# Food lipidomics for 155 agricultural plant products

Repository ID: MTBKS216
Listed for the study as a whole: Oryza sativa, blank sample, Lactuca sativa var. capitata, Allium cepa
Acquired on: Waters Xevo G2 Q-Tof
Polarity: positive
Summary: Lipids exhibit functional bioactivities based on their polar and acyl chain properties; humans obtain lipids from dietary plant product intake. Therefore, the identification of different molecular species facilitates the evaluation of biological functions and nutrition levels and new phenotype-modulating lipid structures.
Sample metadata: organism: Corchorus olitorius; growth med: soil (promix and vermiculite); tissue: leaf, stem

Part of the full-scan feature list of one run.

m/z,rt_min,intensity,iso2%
894.5479,10.90,5.2e2,-
167.0335,10.90,4.4e2,-
188.9622,10.90,8.2e2,-
125.1043,10.90,7.3e2,-
758.5619,10.90,5.7e2,-
171.1508,10.90,4.2e2,-
862.8330,10.90,3.6e2,-
301.2127,10.91,6.8e2,-
279.1591,10.91,5.1e2,-
1087.9439,10.91,6.9e2,-
450.3533,10.91,4.0e2,-
988.9233,10.91,3.5e2,-
714.5064,10.91,8.6e2,-
1115.0001,10.91,3.7e2,-
688.4746,10.92,7.9e2,-
1058.9575,10.92,5.0e2,-
1073.9900,10.92,5.0e2,-
1136.8180,10.92,1.1e3,-
1072.9642,10.92,7.6e2,-
151.1217,10.92,6.4e2,-
427.3782,10.93,5.0e2,-
1162.0245,10.93,4.6e2,-
158.1506,10.93,4.2e2,-
128.1078,10.94,1.2e3,-
1133.8071,10.94,9.2e2,-
139.1250,10.94,6.2e2,-
1085.9248,10.94,6.0e2,-
155.1142,10.94,5.4e2,-
156.1420,10.94,3.4e2,-
1135.8289,10.95,1.1e3,-
989.9177,10.95,4.1e2,-
391.2861,10.96,1.4e3,-
129.1043,10.96,8.3e2,-
894.5369,10.96,6.6e2,-
1133.8268,10.96,5.5e2,-
688.5097,10.96,4.6e2,-
871.5672,10.96,1.1e3,-
996.9378,10.96,8.6e2,-
188.9560,10.96,8.4e2,-
995.9252,10.96,7.5e2,-
872.5870,10.96,4.8e2,-
142.1197,10.96,4.6e2,-
927.8861,10.97,6.6e2,-
392.2765,10.97,5.1e2,-
673.4745,10.97,4.3e2,-
114.0890,10.97,8.2e2,-
1087.9922,10.98,1.4e3,-
996.9206,10.98,8.2e2,-
301.2179,10.98,5.8e2,-
712.4847,10.98,5.8e2,-
450.3528,10.98,4.6e2,-
183.1530,10.98,7.5e2,-
926.8872,10.98,6.9e2,-
1134.8241,10.98,5.6e2,-
155.1228,10.98,5.1e2,-
1045.7690,10.98,4.2e2,-
391.2813,10.99,1.6e3,-
872.5581,10.99,5.2e2,-
536.4352,10.99,5.2e2,-
207.1600,10.99,4.6e2,-
997.9334,10.99,4.9e2,-
689.4898,10.99,4.2e2,-
956.9146,11.00,5.5e2,-
149.0249,11.00,9.6e2,-
139.1290,11.00,4.6e2,-
980.9130,11.01,7.1e2,-
188.9582,11.01,6.9e2,-
392.2865,11.01,5.0e2,-
908.5198,11.01,3.6e2,-
688.4778,11.01,8.9e2,-
894.5317,11.01,5.2e2,-
712.4956,11.01,4.2e2,-
171.1292,11.01,3.4e2,-
995.9131,11.02,4.6e2,-
857.7218,11.02,3.7e2,-
758.5776,11.02,3.4e2,-
907.5190,11.02,5.3e2,-
914.8799,11.03,4.4e2,-
1288.1216,11.03,3.9e2,-
895.5479,11.03,3.7e2,-
155.1186,11.04,7.8e2,-
956.8940,11.04,4.9e2,-
170.1307,11.04,1.4e3,-
190.9578,11.04,9.1e2,-
158.1561,11.04,5.0e2,-
690.5073,11.04,1.0e3,-
392.2769,11.04,6.8e2,-
892.5346,11.04,3.6e2,-
697.4830,11.04,3.4e2,-
714.4996,11.05,1.2e3,-
1006.9422,11.05,4.7e2,-
428.3760,11.05,3.6e2,-
688.4859,11.06,8.7e2,-
188.9595,11.06,7.6e2,-
712.4787,11.06,6.9e2,-
914.8583,11.06,4.7e2,-
710.4668,11.06,4.1e2,-
1006.8824,11.06,3.4e2,-
149.0166,11.07,9.0e2,-
149.9346,11.07,7.0e2,-
536.4288,11.07,5.7e2,-
872.5656,11.07,5.1e2,-
125.1086,11.07,6.0e2,-
954.9041,11.07,4.6e2,-
1007.9265,11.08,4.5e2,-
128.1118,11.08,7.3e2,-
102.0923,11.08,5.0e2,-
338.3513,11.08,1.3e3,-
139.1217,11.08,4.4e2,-
151.1246,11.09,6.2e2,-
689.4929,11.09,4.2e2,-
241.1981,11.09,3.8e2,-
1006.9203,11.10,4.3e2,-
894.5557,11.10,3.5e2,-
692.5098,11.11,6.8e2,-
427.3685,11.11,4.4e2,-
114.0918,11.12,6.0e2,-
907.5173,11.12,4.3e2,-
338.3409,11.12,5.3e2,-
392.2822,11.12,4.3e2,-
871.5703,11.13,1.4e3,-
894.5355,11.13,8.3e2,-
536.4404,11.13,5.6e2,-
792.5592,11.13,4.4e2,-
1047.9606,11.13,4.3e2,-
716.5111,11.13,4.0e2,-
895.5272,11.13,3.8e2,-
149.0240,11.14,9.5e2,-
156.1421,11.14,4.9e2,-
147.9331,11.15,1.2e3,-
427.3761,11.15,5.5e2,-
151.1234,11.15,4.8e2,-
908.5160,11.15,3.9e2,-
893.5501,11.16,1.2e3,-
712.4859,11.16,5.8e2,-
873.5861,11.16,4.0e2,-
688.4861,11.16,1.1e3,-
1084.7902,11.16,5.8e2,-
190.9602,11.17,9.4e2,-
1085.7799,11.17,6.3e2,-
996.9373,11.17,1.6e3,-
1036.9798,11.17,1.4e3,-
142.1264,11.17,6.2e2,-
167.0352,11.17,5.4e2,-
1037.9609,11.17,9.0e2,-
894.5241,11.17,5.3e2,-
1023.9689,11.18,4.1e2,-
536.4224,11.18,3.7e2,-
171.1510,11.18,6.0e2,-
392.2909,11.19,4.5e2,-
155.1211,11.19,4.4e2,-
450.3520,11.19,4.3e2,-
338.3398,11.19,3.9e2,-
1035.9496,11.19,8.7e2,-
427.3775,11.19,5.2e2,-
1022.9646,11.19,4.7e2,-
691.5061,11.20,5.9e2,-
427.3874,11.20,5.8e2,-
158.1555,11.20,3.4e2,-
714.5073,11.20,9.8e2,-
695.4579,11.20,3.7e2,-
114.0908,11.21,8.6e2,-
392.2859,11.21,5.6e2,-
908.5102,11.21,3.6e2,-
893.5442,11.21,7.2e2,-
142.1233,11.21,5.2e2,-
149.0206,11.21,4.2e2,-
338.3456,11.21,4.0e2,-
942.9323,11.22,8.5e2,-
450.3589,11.22,4.3e2,-
279.1571,11.22,4.0e2,-
190.9587,11.22,8.5e2,-
170.1566,11.22,5.4e2,-
1021.9430,11.22,3.6e2,-
981.9248,11.23,6.1e2,-
691.5004,11.23,4.9e2,-
997.9250,11.23,4.6e2,-
872.5831,11.23,4.3e2,-
1046.9745,11.23,5.1e2,-
780.5483,11.23,4.4e2,-
1056.9700,11.24,3.5e2,-
301.2134,11.24,4.5e2,-
983.9337,11.25,4.2e2,-
114.0933,11.25,8.5e2,-
716.5114,11.25,7.8e2,-
714.5063,11.25,6.5e2,-
137.1080,11.25,3.7e2,-
427.3847,11.25,3.5e2,-
171.1462,11.25,5.9e2,-
894.5612,11.25,5.5e2,-
1035.9321,11.25,4.1e2,-
147.9296,11.26,1.3e3,-
712.4985,11.26,5.1e2,-
981.9443,11.26,5.0e2,-
171.1520,11.26,4.3e2,-
1048.9864,11.27,1.1e3,-
151.1257,11.27,6.1e2,-
199.1732,11.27,4.3e2,-
968.9140,11.27,3.7e2,-
982.9299,11.27,9.8e2,-
871.5682,11.27,9.1e2,-
691.5085,11.27,5.7e2,-
946.8654,11.27,3.8e2,-
695.4681,11.28,5.2e2,-
207.1606,11.28,4.2e2,-
714.5063,11.28,9.1e2,-
1136.8422,11.28,5.8e2,-
171.1398,11.28,4.0e2,-
717.4340,11.28,4.0e2,-
436.3346,11.28,3.7e2,-
111.0937,11.29,1.2e3,-
147.9345,11.29,9.7e2,-
151.1288,11.29,6.4e2,-
427.3760,11.29,5.3e2,-
301.2187,11.29,4.0e2,-
1135.8171,11.29,3.7e2,-
710.4598,11.29,3.6e2,-
688.4813,11.29,6.9e2,-
717.5011,11.29,5.9e2,-
536.4303,11.29,4.2e2,-
690.4996,11.30,1.2e3,-
689.4967,11.30,4.9e2,-
941.8791,11.30,7.1e2,-
1075.9806,11.31,1.0e3,-
717.4370,11.31,4.6e2,-
712.4819,11.32,4.3e2,-
996.9225,11.32,3.9e2,-
1061.9851,11.32,3.5e2,-
941.9237,11.33,6.9e2,-
188.9542,11.33,4.7e2,-
894.5269,11.33,4.4e2,-
871.5830,11.34,6.7e2,-
1245.0385,11.34,5.6e2,-
1164.0549,11.34,3.4e2,-
1135.8358,11.35,8.7e2,-
758.5737,11.35,5.5e2,-
207.1632,11.35,4.4e2,-
824.7395,11.35,3.4e2,-
1074.9872,11.36,9.0e2,38
1163.0368,11.36,6.9e2,-
301.2107,11.36,6.3e2,-
151.1248,11.36,6.2e2,-
893.5411,11.36,5.2e2,-
895.5261,11.36,5.0e2,-
427.3791,11.36,3.4e2,-
1245.0521,11.38,6.3e2,-
690.5108,11.39,1.0e3,-
1049.9659,11.39,6.5e2,-
695.4533,11.39,5.2e2,-
190.9493,11.39,3.5e2,-
575.5053,11.39,6.9e2,-
1137.8414,11.39,6.6e2,-
1090.9560,11.40,4.3e2,-
691.4948,11.40,4.3e2,-
871.5675,11.40,1.0e3,-
149.0245,11.40,9.2e2,-
1244.0512,11.40,7.7e2,-
758.5730,11.40,4.8e2,-
171.1444,11.40,4.5e2,-
894.5379,11.40,3.5e2,-
114.0952,11.41,6.2e2,-
536.4276,11.41,3.7e2,-
427.3702,11.42,6.3e2,-
1245.0264,11.42,3.6e2,-
688.4936,11.43,1.0e3,-
450.3560,11.43,4.0e2,-
691.5118,11.43,3.9e2,-
142.1270,11.43,3.4e2,-
697.4836,11.43,4.4e2,-
1034.9681,11.43,4.1e2,-
207.1652,11.44,5.0e2,-
715.5020,11.44,4.9e2,-
1076.9822,11.44,3.5e2,-
1246.0274,11.44,3.5e2,-
171.1530,11.45,5.6e2,-
427.3805,11.45,6.0e2,-
895.5275,11.45,5.5e2,-
102.0940,11.45,5.3e2,-
536.4404,11.45,4.0e2,-
188.9602,11.46,7.0e2,-
139.1244,11.46,5.8e2,-
1197.1288,11.46,5.1e2,-
149.9328,11.47,1.1e3,-
1195.1037,11.47,1.0e3,-
872.5729,11.47,5.4e2,-
714.5182,11.47,4.6e2,-
171.1483,11.47,4.3e2,-
301.2091,11.48,6.5e2,-
890.8770,11.48,6.3e2,-
692.5055,11.48,4.8e2,-
392.2851,11.48,6.8e2,-
279.1575,11.48,4.7e2,-
871.5892,11.48,4.6e2,-
1195.1213,11.49,1.2e3,-
890.8860,11.49,9.9e2,-
114.0929,11.49,8.8e2,-
714.4964,11.49,7.6e2,-
158.1544,11.49,5.0e2,-
151.1232,11.49,4.4e2,-
688.4845,11.49,1.0e3,-
719.4448,11.49,4.7e2,-
894.5415,11.49,3.6e2,-
932.9318,11.49,4.2e2,-
1283.9838,11.49,3.9e2,-
151.1268,11.50,4.1e2,-
427.3890,11.50,3.4e2,-
171.1525,11.50,7.4e2,-
715.5101,11.50,4.8e2,-
717.4460,11.51,3.7e2,-
695.4489,11.51,3.5e2,-
151.1197,11.51,4.0e2,-
756.5549,11.52,3.9e2,-
891.8873,11.52,5.2e2,-
718.5350,11.52,4.1e2,-
156.1147,11.52,3.4e2,-
199.1735,11.53,5.0e2,-
142.1278,11.53,4.9e2,-
716.5193,11.53,7.5e2,-
338.3392,11.53,5.7e2,-
183.1508,11.54,8.7e2,-
893.5409,11.54,5.6e2,-
693.4402,11.54,5.0e2,-
207.1555,11.54,4.9e2,-
690.5001,11.54,1.2e3,-
125.1069,11.54,7.1e2,-
712.4726,11.54,4.9e2,-
714.5034,11.55,8.8e2,-
871.5833,11.55,7.6e2,-
167.0288,11.55,8.8e2,-
151.1214,11.55,6.3e2,-
875.0280,11.55,4.1e2,-
207.1629,11.56,5.2e2,-
142.1238,11.56,4.0e2,-
954.9214,11.56,1.0e3,-
156.1384,11.56,3.5e2,-
183.1448,11.56,4.7e2,-
758.5394,11.56,4.2e2,-
874.5133,11.56,3.4e2,-
170.1303,11.57,1.4e3,-
872.5651,11.57,7.6e2,-
876.5333,11.57,7.1e2,-
450.3675,11.57,5.6e2,-
149.0216,11.57,1.1e3,-
955.9305,11.57,6.0e2,-
893.5261,11.57,5.8e2,-
876.5182,11.57,4.5e2,-
427.3753,11.58,7.4e2,-
871.5931,11.58,6.1e2,-
874.5383,11.58,4.1e2,-
121.1246,11.58,4.0e2,-
137.1093,11.58,3.5e2,-
876.0236,11.59,7.6e2,-
147.9355,11.59,7.0e2,-
875.5066,11.59,5.1e2,-
689.4905,11.59,4.5e2,-
147.9249,11.59,3.9e2,-
171.1492,11.59,5.3e2,-
199.1678,11.59,5.0e2,-
129.1046,11.59,4.7e2,-
279.1612,11.60,4.7e2,-
874.5271,11.60,5.3e2,-
695.4596,11.60,4.9e2,-
716.5018,11.60,4.4e2,-
279.1668,11.60,3.5e2,-
955.9101,11.60,7.1e2,-
207.1598,11.60,4.3e2,-
872.5679,11.60,3.8e2,-
427.3819,11.61,5.5e2,-
114.0948,11.61,5.3e2,-
875.5223,11.62,8.5e2,-
155.1189,11.62,7.3e2,-
338.3420,11.62,4.3e2,-
151.1263,11.62,3.6e2,-
688.4848,11.63,8.1e2,-
892.5480,11.63,6.7e2,-
673.4603,11.63,5.3e2,-
712.5002,11.63,5.0e2,-
758.5723,11.63,4.1e2,-
171.1514,11.63,3.7e2,-
875.5312,11.64,5.8e2,-
128.1091,11.64,9.5e2,-
301.2207,11.64,5.3e2,-
942.9127,11.64,4.2e2,-
102.0898,11.64,3.8e2,-
716.5033,11.64,3.5e2,-
142.1239,11.64,3.4e2,-
183.1485,11.65,8.5e2,-
129.0977,11.65,6.0e2,-
171.1455,11.65,5.7e2,-
450.3610,11.65,4.1e2,-
536.4335,11.65,3.9e2,-
427.3761,11.66,5.7e2,-
142.1293,11.66,4.9e2,-
716.5245,11.67,5.0e2,-
156.1404,11.67,4.5e2,-
871.5824,11.67,9.0e2,-
114.0907,11.68,7.7e2,-
691.5003,11.68,7.5e2,-
872.5648,11.68,4.7e2,-
147.9331,11.68,1.0e3,-
